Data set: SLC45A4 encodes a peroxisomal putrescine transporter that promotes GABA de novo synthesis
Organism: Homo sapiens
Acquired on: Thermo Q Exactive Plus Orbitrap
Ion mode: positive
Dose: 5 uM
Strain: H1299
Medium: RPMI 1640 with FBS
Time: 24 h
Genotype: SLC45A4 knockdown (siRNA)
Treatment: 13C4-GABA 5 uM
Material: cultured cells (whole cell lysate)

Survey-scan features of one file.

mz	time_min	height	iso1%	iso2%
139.041	6.83	2.1e7	4	-
221.044	6.83	6.0e6	5	-
478.323	6.83	3.5e5	26	-
203.223	6.83	1.3e6	-	-
138.035	6.83	1.0e6	-	-
179.033	6.83	6.6e5	-	-
115.118	6.83	6.2e5	-	-
245.005	6.83	5.9e5	-	-
379.032	6.83	5.2e5	-	-
284.997	6.83	4.5e5	-	-
255.092	6.84	1.2e6	7	7
100.112	6.84	8.3e5	-	-
93.065	6.85	8.3e5	-	-
114.128	6.85	6.3e5	9	-
91.441	6.85	2.9e5	-	-
132.077	6.85	1.7e7	5	1
239.665	6.86	5.7e5	-	-
94.071	6.86	3.2e6	-	-
90.055	6.86	1.4e6	4	-
110.027	6.86	5.6e5	-	-
95.077	6.87	6.7e7	4	-
297.030	6.87	9.7e5	-	-
93.065	6.87	9.1e5	-	-
94.081	6.87	7.6e5	-	-
92.059	6.87	5.3e5	-	-
91.052	6.87	3.6e5	-	-
132.066	6.89	4.5e6	6	-
256.053	6.89	7.9e5	-	-
98.087	6.89	5.0e5	-	-
199.049	6.89	4.9e5	13	15
281.052	6.89	3.9e5	-	-
215.027	6.89	3.6e5	-	-
97.082	6.89	3.3e5	-	-
331.078	6.89	3.2e5	-	-
146.165	6.90	5.0e6	-	-
147.168	6.92	4.0e5	-	-
168.154	6.96	8.8e5	21	-
195.624	6.97	8.5e5	-	-
194.122	6.99	1.0e6	-	-
195.128	6.99	6.3e6	8	1
199.001	6.99	1.4e6	-	-
151.083	7.00	4.1e5	-	-
140.002	7.02	4.7e6	5	1
72.081	7.02	9.7e5	-	-
184.045	7.02	8.1e5	-	-
124.024	7.02	4.2e5	-	-
98.976	7.02	4.0e5	-	-
166.052	7.03	6.1e5	12	-
204.995	7.03	3.0e5	-	-
225.072	7.03	5.3e5	12	15
167.048	7.04	7.9e5	-	-
200.996	7.04	5.4e5	-	-
181.028	7.05	1.2e7	7	1
165.051	7.05	5.4e6	-	-
200.023	7.05	3.2e6	-	-
89.108	7.05	1.8e6	-	-
158.012	7.05	5.3e5	5	-
199.999	7.05	4.6e5	-	-
241.049	7.06	1.5e6	-	-
222.055	7.06	6.6e5	10	-
162.112	7.12	1.4e6	8	-
406.279	7.15	7.4e5	-	-
129.066	7.21	6.9e5	-	-
120.066	7.22	8.1e5	5	-
360.180	7.32	3.5e5	-	-
79.044	7.40	2.3e6	-	-
122.081	7.41	1.0e6	4	-
90.055	7.48	2.0e6	3	-
90.073	7.70	2.9e5	-	-
191.040	7.74	3.0e5	-	-
88.070	7.75	6.0e5	-	-
84.045	7.77	1.2e6	-	-
185.032	7.77	7.2e5	-	-
89.067	7.78	1.3e6	-	-
198.065	7.78	9.1e5	-	-
378.248	7.78	8.3e5	21	4
351.159	7.79	2.8e5	-	-
147.076	7.79	1.6e7	6	-
169.058	7.79	3.6e6	6	-
106.093	7.79	2.8e5	-	-
130.050	7.80	4.8e6	6	-
137.081	7.80	7.5e5	-	-
91.058	7.81	5.9e5	-	-
158.060	7.81	4.0e5	7	-
192.057	7.81	2.9e6	-	-
88.070	7.81	9.9e5	-	-
191.051	7.81	4.4e5	-	-
154.102	7.82	6.5e7	6	1
136.078	7.82	1.4e7	-	-
176.083	7.82	1.4e7	6	1
153.095	7.82	1.0e7	-	-
108.084	7.82	3.7e6	-	-
135.072	7.82	3.3e6	-	-
175.077	7.82	2.2e6	-	-
90.073	7.82	1.6e6	4	-
104.071	7.82	1.6e6	-	-
89.067	7.82	1.4e6	-	-
107.100	7.82	1.3e6	5	-
88.061	7.82	6.3e5	-	-
158.073	7.82	5.5e5	8	-
152.089	7.82	5.3e5	-	-
101.071	7.82	5.3e5	-	-
87.064	7.83	5.6e5	-	-
361.221	7.83	5.5e5	-	-
329.178	7.83	5.3e5	-	-
419.274	7.83	3.4e5	-	-
345.143	7.83	2.8e5	-	-
108.097	7.84	5.9e5	-	-
212.155	7.84	4.7e5	-	-
233.075	7.84	3.1e5	-	-
89.076	7.84	3.0e5	-	-
89.067	7.90	1.1e6	-	-
146.117	7.90	5.8e5	9	-
89.067	7.96	7.2e5	-	-
110.057	7.97	6.5e5	-	-
155.042	8.06	5.0e5	-	-
177.024	8.13	3.7e5	-	-
133.061	8.14	2.6e6	4	-
280.092	8.32	6.5e5	9	-
258.110	8.33	4.9e6	9	1
104.107	8.33	6.4e5	6	-
136.078	8.47	2.9e5	-	-
180.978	8.48	4.5e5	-	-
262.981	8.48	4.3e5	-	-
222.005	8.49	7.8e5	7	-
151.096	8.49	5.4e5	-	-
188.175	8.57	5.5e5	-	-
216.063	8.58	4.6e5	-	-
268.010	8.77	3.8e5	-	-
333.060	8.80	1.1e6	10	-
192.024	8.80	6.2e5	6	-
227.033	8.80	9.3e5	8	-
480.113	8.80	5.0e5	18	-
355.042	8.80	4.4e5	-	-
317.082	8.80	3.2e5	16	12
246.028	8.80	3.2e5	8	-
148.060	8.81	4.7e7	6	1
130.050	8.81	5.3e6	5	-
84.045	8.81	2.6e6	5	-
170.042	8.81	6.0e5	7	-
102.055	8.81	1.1e6	-	-
493.090	8.85	4.8e5	-	-
331.076	8.88	4.4e5	13	-
346.046	8.88	4.4e5	11	-
309.094	8.88	2.0e6	-	-
308.090	8.90	1.9e7	-	-
330.072	8.90	4.3e6	-	-
310.086	8.90	8.2e5	-	-
306.075	8.90	6.7e5	11	-
144.982	8.90	6.5e5	5	45
391.233	8.90	5.7e5	-	-
323.101	8.90	4.4e5	11	-
346.037	8.90	3.8e5	11	15
345.083	8.90	3.7e5	12	-
352.054	8.91	3.5e5	-	-
134.045	9.00	7.8e5	5	-
98.976	9.13	3.3e5	-	-
158.012	9.21	7.6e5	-	-
200.023	9.22	2.6e6	-	-
222.005	9.22	1.1e6	7	-
241.049	9.23	1.2e6	-	-
180.978	9.24	6.5e5	5	-
338.967	9.24	3.4e5	9	-
262.981	9.35	8.3e5	-	-
142.938	9.49	3.8e5	-	-
257.932	9.59	3.6e5	-	-
348.070	9.65	3.5e5	10	-
608.088	9.68	5.4e5	20	5
664.115	9.76	9.9e5	25	5
156.077	9.76	5.0e5	-	-
136.062	9.78	9.7e5	5	-
123.055	9.80	8.2e5	7	-
305.097	9.90	4.4e5	11	-
212.043	9.97	3.0e5	-	-
128.954	10.24	6.1e5	-	-
428.036	10.45	3.7e5	-	-
259.960	10.80	3.1e5	-	-
218.984	10.96	3.0e5	-	-
322.076	11.16	1.3e6	12	3
344.058	11.16	5.7e5	12	-
419.274	11.32	3.6e5	-	-
142.948	11.37	9.5e5	-	-
262.906	11.37	3.3e5	-	-
196.189	11.45	6.2e5	9	-
180.161	11.52	1.3e6	7	-
508.002	11.57	5.3e5	12	-
136.062	11.75	6.2e5	-	-
215.111	11.82	4.7e5	6	-
194.133	11.84	3.0e5	-	-
193.130	11.88	5.5e6	-	-
184.073	11.88	5.0e6	-	-
129.158	11.91	4.5e5	-	-
111.148	11.91	3.4e5	6	-
102.092	11.94	3.3e5	-	-
206.055	11.95	4.4e5	-	-
175.119	11.96	4.0e6	-	-
118.086	12.02	2.9e5	-	-
120.102	12.03	4.2e5	-	-
130.097	12.06	3.5e5	-	-
139.135	12.55	1.1e6	-	-
122.108	12.55	4.4e5	-	-
155.163	12.72	4.8e5	7	-
242.641	13.34	3.9e5	-	-
262.981	15.61	8.3e5	7	-
146.165	15.71	2.6e6	-	-
122.081	15.92	6.6e5	5	-
164.930	15.92	6.1e5	-	-
186.995	17.82	2.9e5	-	-
115.123	18.45	6.3e5	-	-
111.092	18.51	7.1e5	-	-
406.279	18.75	9.9e5	23	4
130.159	19.46	7.3e5	-	-
102.128	20.60	5.7e5	-	-
88.113	21.10	7.1e5	-	-
